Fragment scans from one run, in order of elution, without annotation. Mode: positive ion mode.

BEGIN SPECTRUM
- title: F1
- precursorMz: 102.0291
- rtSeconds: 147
Peak m/z | INTENSITY
84.9541 | 7.4
88.0206 | 100.0
97.0243 | 34.6
END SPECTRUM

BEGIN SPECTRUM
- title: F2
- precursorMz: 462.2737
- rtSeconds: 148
Peak m/z | INTENSITY
89.0601 | 5.9
101.0591 | 3.4
133.0855 | 12.6
139.0490 | 2.7
145.0852 | 9.8
151.0372 | 6.1
171.1034 | 2.3
177.1110 | 9.0
189.1110 | 6.8
192.0596 | 2.4
195.1223 | 4.4
197.0802 | 2.8
207.1271 | 4.2
239.1489 | 3.3
271.1115 | 5.9
295.1736 | 4.2
303.0841 | 23.0
304.0934 | 4.6
357.2197 | 3.6
374.8218 | 2.6
382.0945 | 2.5
393.2164 | 5.8
394.2094 | 3.0
394.8736 | 2.4
401.2345 | 2.7
414.1831 | 2.6
445.2651 | 100.0
446.2644 | 18.2
END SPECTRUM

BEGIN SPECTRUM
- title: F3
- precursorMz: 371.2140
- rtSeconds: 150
Peak m/z | INTENSITY
89.0579 | 27.0
90.0674 | 16.7
133.0854 | 55.2
139.0509 | 14.4
177.1122 | 100.0
221.1332 | 9.1
239.1665 | 12.3
243.1373 | 6.2
253.0377 | 10.1
254.9048 | 16.9
257.7531 | 2.8
259.1208 | 15.6
277.0959 | 11.8
283.1703 | 16.9
286.3340 | 26.8
294.8698 | 9.1
313.0975 | 17.5
314.8887 | 10.9
315.1089 | 5.7
323.2729 | 2.8
327.2018 | 30.0
354.2098 | 18.3
359.2484 | 10.3
364.8586 | 10.4
369.1251 | 10.7
369.1822 | 11.8
END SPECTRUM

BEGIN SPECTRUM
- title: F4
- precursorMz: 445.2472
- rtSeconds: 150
Peak m/z | INTENSITY
86.0937 | 12.9
89.0578 | 72.0
101.0579 | 29.3
108.0926 | 11.8
133.0854 | 100.0
134.0867 | 16.8
145.0846 | 18.8
151.0952 | 24.3
171.0653 | 12.0
177.1104 | 23.8
189.1090 | 65.3
193.0813 | 22.3
217.1148 | 16.2
221.1404 | 29.6
239.1474 | 18.4
251.1435 | 16.0
265.1429 | 23.8
268.0842 | 22.1
269.1864 | 14.8
271.1104 | 58.1
289.0896 | 13.6
293.1323 | 13.2
312.0956 | 25.6
330.0918 | 15.7
347.1847 | 17.6
349.0925 | 14.5
357.1997 | 13.1
383.2187 | 20.4
END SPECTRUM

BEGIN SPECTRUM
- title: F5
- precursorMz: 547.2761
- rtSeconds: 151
Peak m/z | INTENSITY
109.0264 | 7.7
125.0583 | 4.1
133.0846 | 16.2
153.0536 | 24.0
171.0647 | 9.7
177.1120 | 7.6
185.0813 | 6.8
195.1222 | 14.9
197.0795 | 11.4
215.0911 | 26.0
229.1079 | 7.7
239.1475 | 8.9
241.1069 | 17.3
259.1159 | 58.4
260.1187 | 6.5
273.1330 | 4.7
283.1740 | 3.8
285.1326 | 9.6
293.1238 | 6.6
303.1441 | 69.2
304.1464 | 13.0
347.1696 | 100.0
348.1729 | 13.8
365.1784 | 5.1
391.1945 | 38.9
392.1999 | 9.8
515.2675 | 35.8
516.2758 | 10.4
END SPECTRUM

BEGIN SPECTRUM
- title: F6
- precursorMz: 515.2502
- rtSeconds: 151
Peak m/z | INTENSITY
89.0641 | 8.3
109.0256 | 10.0
133.0844 | 29.3
138.0419 | 7.0
141.0545 | 10.9
151.0961 | 12.1
153.0499 | 15.7
171.0681 | 9.6
197.0818 | 23.3
215.0867 | 8.3
217.1036 | 17.0
224.0769 | 7.4
239.1528 | 11.2
241.1050 | 23.3
242.1107 | 7.3
259.1167 | 71.4
261.1382 | 7.1
293.1252 | 100.0
303.1439 | 48.7
305.1443 | 8.3
347.1671 | 43.1
348.1735 | 15.9
349.1757 | 9.0
374.1519 | 6.8
387.0610 | 6.8
391.1930 | 37.2
392.1958 | 10.4
471.9640 | 6.7
END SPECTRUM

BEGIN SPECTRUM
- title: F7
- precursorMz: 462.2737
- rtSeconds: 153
Peak m/z | INTENSITY
115.0330 | 8.2
145.1024 | 7.9
149.0593 | 11.7
149.0951 | 6.3
150.1021 | 6.4
158.0409 | 11.9
177.1141 | 10.9
187.0707 | 5.9
191.1051 | 6.6
194.0671 | 5.7
238.0061 | 6.1
245.1282 | 11.5
251.1546 | 5.8
256.1738 | 9.8
265.1413 | 18.5
277.1035 | 10.8
280.9191 | 5.7
327.2211 | 7.2
332.9288 | 6.4
343.1098 | 6.8
353.9839 | 8.4
368.9149 | 7.0
385.1082 | 5.5
394.0852 | 5.7
404.9259 | 6.2
445.2643 | 100.0
446.2701 | 39.9
454.4368 | 7.0
END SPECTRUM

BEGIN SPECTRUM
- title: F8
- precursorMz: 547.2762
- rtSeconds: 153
Peak m/z | INTENSITY
89.0601 | 7.3
109.0266 | 7.5
133.0845 | 19.1
151.0960 | 8.5
153.0539 | 50.2
171.0646 | 9.2
177.1125 | 7.4
185.0798 | 9.6
195.1225 | 37.5
197.0813 | 13.9
215.0918 | 38.7
217.1092 | 7.8
239.1488 | 15.5
241.1062 | 31.4
259.1172 | 100.0
260.1216 | 13.7
261.1328 | 8.0
285.1367 | 9.2
303.1438 | 66.4
304.1461 | 7.4
321.1557 | 7.5
347.1700 | 85.3
348.1743 | 12.0
365.1813 | 9.6
391.1956 | 31.2
499.1509 | 10.1
515.2699 | 47.1
516.2751 | 14.0
END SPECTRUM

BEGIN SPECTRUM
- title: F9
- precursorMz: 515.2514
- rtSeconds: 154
Peak m/z | INTENSITY
125.0565 | 3.4
153.0556 | 13.7
163.0935 | 6.4
178.1272 | 3.5
185.1417 | 4.6
195.1247 | 9.7
215.0882 | 6.1
216.0947 | 4.6
228.1303 | 4.3
239.1462 | 4.0
240.1521 | 4.6
250.0787 | 6.8
259.1163 | 24.2
259.1517 | 4.4
261.1334 | 8.8
285.1369 | 8.1
291.1221 | 3.8
293.1288 | 8.3
303.1424 | 18.3
304.1485 | 4.0
305.1615 | 4.0
312.9399 | 4.2
347.1695 | 10.0
373.1927 | 4.5
383.0853 | 5.1
498.4931 | 6.7
512.2741 | 100.0
513.2764 | 43.6
END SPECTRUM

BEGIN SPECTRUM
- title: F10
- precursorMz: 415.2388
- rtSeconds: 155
Peak m/z | INTENSITY
87.0432 | 2.4
89.0587 | 47.4
90.0658 | 2.3
133.0849 | 100.0
133.1510 | 2.2
134.0858 | 7.2
135.1156 | 1.8
175.0972 | 4.0
177.1130 | 68.5
178.1172 | 3.7
202.1080 | 3.6
216.1219 | 4.7
221.1384 | 34.0
239.1471 | 4.4
240.1517 | 1.9
265.1661 | 5.5
268.1773 | 1.8
283.1762 | 11.6
309.1890 | 5.0
325.1916 | 1.8
327.2012 | 15.0
328.2072 | 2.0
329.2076 | 1.8
343.2101 | 2.3
371.2312 | 11.0
372.2277 | 2.0
397.0849 | 2.1
397.2587 | 3.0
END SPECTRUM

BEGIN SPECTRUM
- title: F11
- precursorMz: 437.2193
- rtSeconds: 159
Peak m/z | INTENSITY
111.9549 | 10.6
166.0609 | 41.2
168.0250 | 50.6
185.0258 | 58.2
202.1016 | 31.8
215.8423 | 11.8
221.1039 | 42.4
228.0487 | 28.2
275.0820 | 51.2
278.1216 | 65.9
292.0084 | 10.6
296.9781 | 68.9
300.1277 | 75.9
315.1438 | 100.0
326.0559 | 72.4
326.1320 | 42.9
330.0213 | 53.6
332.8841 | 24.7
347.2081 | 51.8
364.0954 | 40.6
378.0350 | 37.7
393.1309 | 39.4
408.0716 | 61.2
418.1959 | 19.4
421.2896 | 33.0
430.1343 | 53.6
435.1512 | 67.1
435.2099 | 63.0
END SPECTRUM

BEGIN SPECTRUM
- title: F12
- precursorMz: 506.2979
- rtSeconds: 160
Peak m/z | INTENSITY
177.1147 | 41.3
181.0549 | 48.1
185.1208 | 47.5
212.0900 | 48.8
245.0069 | 51.9
293.0421 | 40.6
297.0560 | 43.1
315.1504 | 95.6
326.9875 | 36.9
337.1607 | 54.4
337.6545 | 48.1
343.0997 | 42.5
349.0319 | 48.8
378.1281 | 68.8
394.1377 | 51.3
398.0833 | 31.2
452.9323 | 38.1
469.8382 | 73.1
479.8647 | 56.2
480.5459 | 65.0
489.2816 | 100.0
489.3359 | 43.1
490.2874 | 78.8
491.3217 | 45.0
503.2290 | 33.1
503.3166 | 46.2
504.2451 | 41.9
506.2933 | 38.7
END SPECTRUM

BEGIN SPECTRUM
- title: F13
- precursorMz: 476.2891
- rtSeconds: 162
Peak m/z | INTENSITY
89.0584 | 9.1
131.0684 | 1.4
133.0853 | 20.9
134.0897 | 1.7
177.1121 | 9.8
178.1156 | 1.2
221.1380 | 4.6
239.1612 | 1.0
260.1099 | 1.8
265.1623 | 1.7
283.1781 | 1.8
309.1883 | 1.2
337.1548 | 1.9
371.2311 | 1.2
372.2284 | 1.4
397.2408 | 1.3
415.2483 | 1.5
441.2685 | 2.1
459.2794 | 100.0
460.2827 | 22.8
461.2856 | 2.8
474.2368 | 3.8
END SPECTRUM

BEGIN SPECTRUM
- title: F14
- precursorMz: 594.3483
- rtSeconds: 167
Peak m/z | INTENSITY
107.0787 | 2.9
133.0840 | 20.6
171.0987 | 3.9
177.1098 | 17.1
181.0532 | 3.8
203.0725 | 3.6
212.1131 | 3.0
221.1374 | 7.5
239.1495 | 5.3
256.0984 | 3.1
261.0017 | 3.6
283.1741 | 4.6
285.0898 | 3.4
337.1476 | 14.1
337.6504 | 5.1
338.1505 | 7.0
363.1208 | 3.0
378.1459 | 3.5
416.3384 | 5.0
427.2627 | 3.1
459.2111 | 3.3
524.5966 | 3.0
525.2905 | 16.6
546.0871 | 3.1
577.3394 | 100.0
578.3484 | 17.4
579.3506 | 9.4
592.3140 | 3.0
END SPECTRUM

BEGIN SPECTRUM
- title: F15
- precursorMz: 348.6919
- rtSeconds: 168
Peak m/z | INTENSITY
89.0564 | 56.9
109.0296 | 77.0
117.0532 | 18.8
131.0839 | 26.8
133.0838 | 43.7
134.0880 | 17.9
151.0961 | 61.3
153.0541 | 64.1
168.1224 | 17.8
173.0782 | 67.8
195.1218 | 100.0
197.0800 | 30.4
217.1018 | 98.0
239.1537 | 40.8
240.1282 | 17.9
241.1044 | 54.3
241.1535 | 21.6
259.1229 | 29.3
261.1284 | 55.9
262.1357 | 30.4
269.0201 | 17.8
283.1746 | 48.3
285.1348 | 26.0
303.1456 | 22.1
305.1543 | 59.0
332.6808 | 17.9
343.1338 | 22.7
347.1724 | 54.4
END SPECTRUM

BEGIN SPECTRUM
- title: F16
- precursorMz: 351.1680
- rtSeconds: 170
Peak m/z | INTENSITY
89.0598 | 22.3
109.0273 | 17.6
129.0524 | 25.6
133.0869 | 9.5
137.0632 | 6.9
141.0525 | 10.4
153.0526 | 12.8
169.1407 | 7.8
171.0634 | 9.1
173.0784 | 100.0
174.0827 | 10.7
175.0916 | 10.2
195.1281 | 15.2
197.0795 | 7.1
217.1025 | 51.9
218.1081 | 14.4
241.1046 | 10.6
259.1182 | 12.3
261.1283 | 63.5
262.1370 | 10.0
263.1066 | 13.2
285.1299 | 10.9
303.1501 | 19.3
305.1590 | 19.2
307.1445 | 7.0
335.1632 | 7.5
347.1661 | 47.4
349.1859 | 23.2
END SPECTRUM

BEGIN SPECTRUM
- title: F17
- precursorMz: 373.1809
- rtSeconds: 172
Peak m/z | INTENSITY
89.0587 | 26.7
109.0246 | 19.8
124.0976 | 12.0
125.0610 | 14.0
127.0379 | 11.0
131.0748 | 12.2
133.0852 | 34.8
151.0943 | 21.0
153.0527 | 39.2
173.0773 | 79.0
193.0673 | 13.7
215.0896 | 16.3
217.1042 | 88.3
218.1103 | 21.8
239.1479 | 22.4
259.1156 | 37.3
261.1302 | 100.0
262.1347 | 23.5
273.1300 | 29.4
285.1368 | 13.2
295.1387 | 14.1
303.1441 | 14.5
305.1587 | 68.0
347.1667 | 12.3
348.1748 | 15.0
349.1821 | 37.1
350.1910 | 18.3
371.2248 | 14.8
END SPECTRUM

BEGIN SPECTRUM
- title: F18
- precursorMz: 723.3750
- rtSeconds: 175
Peak m/z | INTENSITY
109.0269 | 18.8
133.0841 | 9.7
135.0410 | 4.5
153.0551 | 14.4
177.1137 | 8.1
197.0805 | 9.4
241.1073 | 44.5
242.1125 | 5.5
259.1142 | 9.5
283.1772 | 10.0
285.1358 | 24.9
303.1423 | 9.4
304.1458 | 5.2
329.1624 | 12.5
347.1700 | 28.3
373.1947 | 6.0
391.1944 | 61.4
392.2030 | 10.8
417.2281 | 4.5
435.2215 | 100.0
436.2259 | 20.9
479.2493 | 96.4
480.2498 | 24.4
481.2560 | 5.0
523.2729 | 51.3
524.2828 | 11.9
567.3041 | 5.6
691.3757 | 18.1
END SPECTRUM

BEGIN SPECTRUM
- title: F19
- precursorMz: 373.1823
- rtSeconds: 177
Peak m/z | INTENSITY
87.0409 | 35.7
109.0258 | 51.6
127.0401 | 26.2
129.0499 | 42.2
133.0884 | 45.3
137.0639 | 23.3
153.0559 | 37.0
167.0692 | 22.5
168.1201 | 43.8
173.0758 | 63.7
174.0770 | 23.1
175.0982 | 21.2
211.0965 | 26.7
217.1017 | 100.0
239.1488 | 30.8
255.1508 | 24.9
261.1288 | 84.2
272.1497 | 21.5
283.0779 | 24.6
283.1809 | 24.1
285.1368 | 27.0
303.1447 | 45.8
318.1732 | 26.4
325.1252 | 34.2
329.1619 | 34.4
347.1722 | 50.2
349.1861 | 23.6
360.1098 | 31.3
END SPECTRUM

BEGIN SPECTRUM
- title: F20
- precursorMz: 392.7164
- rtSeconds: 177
Peak m/z | INTENSITY
89.0588 | 62.1
107.0482 | 18.0
109.0264 | 20.8
127.0368 | 24.9
133.0825 | 44.3
153.0539 | 98.3
167.0724 | 22.0
173.0798 | 76.3
177.1118 | 26.4
195.1216 | 87.8
197.0783 | 32.2
217.1050 | 100.0
218.1078 | 19.8
239.1467 | 86.6
241.1090 | 30.8
261.1311 | 95.7
283.1743 | 54.5
303.1443 | 38.0
305.1508 | 66.7
327.2014 | 27.4
344.2265 | 19.3
347.1696 | 89.4
348.1675 | 17.8
349.1818 | 76.3
368.2022 | 22.5
379.1895 | 17.2
379.8199 | 17.0
391.2021 | 33.4
END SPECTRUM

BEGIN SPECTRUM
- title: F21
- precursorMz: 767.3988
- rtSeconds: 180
Peak m/z | INTENSITY
107.0422 | 6.6
109.0313 | 13.8
133.0859 | 23.3
153.0539 | 21.0
205.1055 | 10.4
241.1057 | 25.4
242.1090 | 8.3
243.1216 | 7.7
283.1690 | 8.4
285.1334 | 25.0
286.1350 | 9.7
303.1418 | 11.2
329.1604 | 22.1
373.1763 | 14.6
391.1928 | 44.7
392.1986 | 11.4
403.6907 | 7.0
435.2206 | 73.4
436.2246 | 18.4
479.2477 | 65.1
480.2556 | 13.0
523.2760 | 100.0
524.2781 | 15.8
567.2983 | 54.9
568.3076 | 16.6
604.9647 | 6.6
735.3847 | 19.4
765.2742 | 12.9
END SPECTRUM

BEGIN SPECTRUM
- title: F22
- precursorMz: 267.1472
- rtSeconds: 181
Peak m/z | INTENSITY
123.1181 | 78.5
153.0216 | 43.8
172.0495 | 81.8
180.1181 | 100.0
230.9322 | 83.4
244.9609 | 71.1
246.0556 | 51.2
END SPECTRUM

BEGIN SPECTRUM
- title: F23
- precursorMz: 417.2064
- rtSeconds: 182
Peak m/z | INTENSITY
87.0439 | 16.3
89.0575 | 18.0
109.0252 | 17.2
125.0602 | 15.4
133.0855 | 24.8
151.0963 | 18.2
153.0574 | 33.3
173.0774 | 58.1
195.1186 | 23.3
207.0917 | 16.2
217.1034 | 81.2
239.1484 | 18.0
241.1051 | 44.6
251.1120 | 14.2
259.1193 | 19.5
261.1287 | 100.0
273.1256 | 13.1
283.1720 | 13.7
285.1270 | 31.5
303.1458 | 24.3
305.1582 | 95.8
306.1578 | 22.2
349.1814 | 59.6
350.1844 | 15.9
373.1838 | 15.8
391.1910 | 37.8
393.2065 | 33.2
394.2155 | 18.2
END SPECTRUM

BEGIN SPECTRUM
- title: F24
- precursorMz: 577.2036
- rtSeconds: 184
Peak m/z | INTENSITY
131.0688 | 19.8
133.1198 | 23.7
153.0557 | 21.7
177.1077 | 23.9
197.0780 | 19.0
241.1057 | 16.4
242.0946 | 22.7
245.0467 | 22.1
259.1207 | 39.5
260.0444 | 20.9
271.0570 | 22.1
303.1425 | 25.2
305.1516 | 19.0
347.1712 | 32.1
347.2617 | 23.7
353.1542 | 18.8
381.1255 | 21.7
391.1955 | 27.4
401.1515 | 19.4
467.8913 | 18.0
488.7014 | 18.4
491.2908 | 29.3
504.0997 | 17.0
523.2682 | 18.0
552.9638 | 17.6
557.1727 | 21.9
575.2129 | 100.0
575.2867 | 33.1
END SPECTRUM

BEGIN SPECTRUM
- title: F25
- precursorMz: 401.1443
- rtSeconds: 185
Peak m/z | INTENSITY
101.0593 | 10.7
133.0843 | 20.8
159.0782 | 9.9
167.0710 | 30.3
177.0542 | 9.9
177.1109 | 11.8
205.0677 | 18.7
207.0724 | 10.6
217.0784 | 11.2
217.0903 | 11.2
219.0683 | 9.5
236.0826 | 16.1
247.0994 | 13.3
279.1001 | 13.6
310.0780 | 9.3
315.0834 | 9.6
323.1211 | 9.7
330.1143 | 42.7
331.1159 | 12.2
339.1216 | 10.0
351.1216 | 22.0
352.1275 | 20.4
357.0521 | 9.9
357.1234 | 10.0
371.1469 | 13.6
383.1484 | 100.0
384.1511 | 24.3
389.8447 | 9.7
END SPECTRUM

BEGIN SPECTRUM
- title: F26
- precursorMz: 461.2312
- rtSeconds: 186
Peak m/z | INTENSITY
87.0432 | 20.3
89.0568 | 18.7
109.0273 | 25.3
133.0861 | 31.0
151.0943 | 12.6
153.0540 | 36.9
173.0775 | 34.1
177.1131 | 34.2
195.1198 | 23.7
197.0806 | 15.7
217.1064 | 64.0
239.1471 | 29.8
241.1077 | 14.3
261.1302 | 67.5
283.1745 | 52.5
285.1331 | 15.3
305.1554 | 100.0
347.1733 | 15.5
349.1876 | 50.2
350.1902 | 26.2
361.1792 | 14.7
391.1951 | 14.8
393.2140 | 18.9
394.2134 | 12.7
435.2261 | 19.7
437.2386 | 17.9
457.2026 | 17.6
461.2296 | 12.4
END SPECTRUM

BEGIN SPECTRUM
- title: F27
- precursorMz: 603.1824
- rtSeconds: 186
Peak m/z | INTENSITY
113.0576 | 83.1
133.0973 | 74.0
169.1003 | 61.2
175.1321 | 58.4
177.1127 | 59.1
181.0507 | 80.3
221.1476 | 81.7
225.1095 | 57.0
227.0853 | 81.0
327.1648 | 92.3
347.1706 | 62.7
372.9987 | 69.0
375.1863 | 58.4
391.1876 | 60.6
413.2931 | 62.7
417.1719 | 56.3
433.2063 | 97.9
438.8515 | 76.8
440.1395 | 74.0
458.2285 | 69.7
466.1926 | 78.9
467.9019 | 67.6
556.1885 | 61.2
562.1714 | 73.2
567.3700 | 56.3
573.9901 | 64.8
584.2736 | 100.0
591.5007 | 72.5
END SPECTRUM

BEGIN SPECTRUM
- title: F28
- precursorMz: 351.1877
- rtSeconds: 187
Peak m/z | INTENSITY
89.0586 | 56.2
99.0479 | 23.3
101.0602 | 20.2
133.0862 | 43.0
166.0863 | 29.0
175.0635 | 18.9
177.1146 | 27.5
195.1186 | 19.9
196.1263 | 29.8
232.1144 | 23.6
237.0117 | 17.9
265.1611 | 23.1
283.0901 | 16.1
283.1761 | 18.7
291.0311 | 17.9
304.8863 | 17.6
309.0836 | 16.6
310.0885 | 81.9
313.2623 | 27.0
316.2007 | 22.3
319.0926 | 38.1
328.1005 | 24.9
333.1681 | 24.9
334.1658 | 17.9
339.0315 | 18.1
339.0510 | 27.0
349.1547 | 20.7
351.1828 | 100.0
END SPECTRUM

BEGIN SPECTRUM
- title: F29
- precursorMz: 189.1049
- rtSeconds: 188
Peak m/z | INTENSITY
125.0957 | 100.0
125.9905 | 25.0
130.9999 | 68.5
153.0957 | 56.0
172.9792 | 50.5
END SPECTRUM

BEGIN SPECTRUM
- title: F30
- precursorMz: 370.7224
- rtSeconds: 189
Peak m/z | INTENSITY
80.0528 | 8.3
89.0578 | 53.0
90.0615 | 13.3
107.0698 | 8.2
107.0775 | 9.5
133.0847 | 100.0
155.1092 | 9.2
177.1125 | 65.6
178.1160 | 17.0
188.0966 | 6.7
195.1269 | 7.7
199.0981 | 6.9
215.0918 | 7.7
221.1410 | 13.9
232.1278 | 9.2
239.1461 | 13.0
256.0667 | 8.5
265.1618 | 10.5
283.1744 | 6.6
306.0453 | 8.3
312.8441 | 7.7
317.9128 | 8.0
327.1982 | 30.1
337.0528 | 7.7
340.7122 | 7.5
353.2319 | 8.7
362.2255 | 11.5
362.7260 | 9.8
END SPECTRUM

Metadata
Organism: Homo sapiens
Mass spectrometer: maXis
Extract: ethanol-water 1:1
Material: facial skin swab
Clinical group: healthy
Method: C18 reverse phase, ESI positive, maXis
Study: Shiseido skin samples
MassIVE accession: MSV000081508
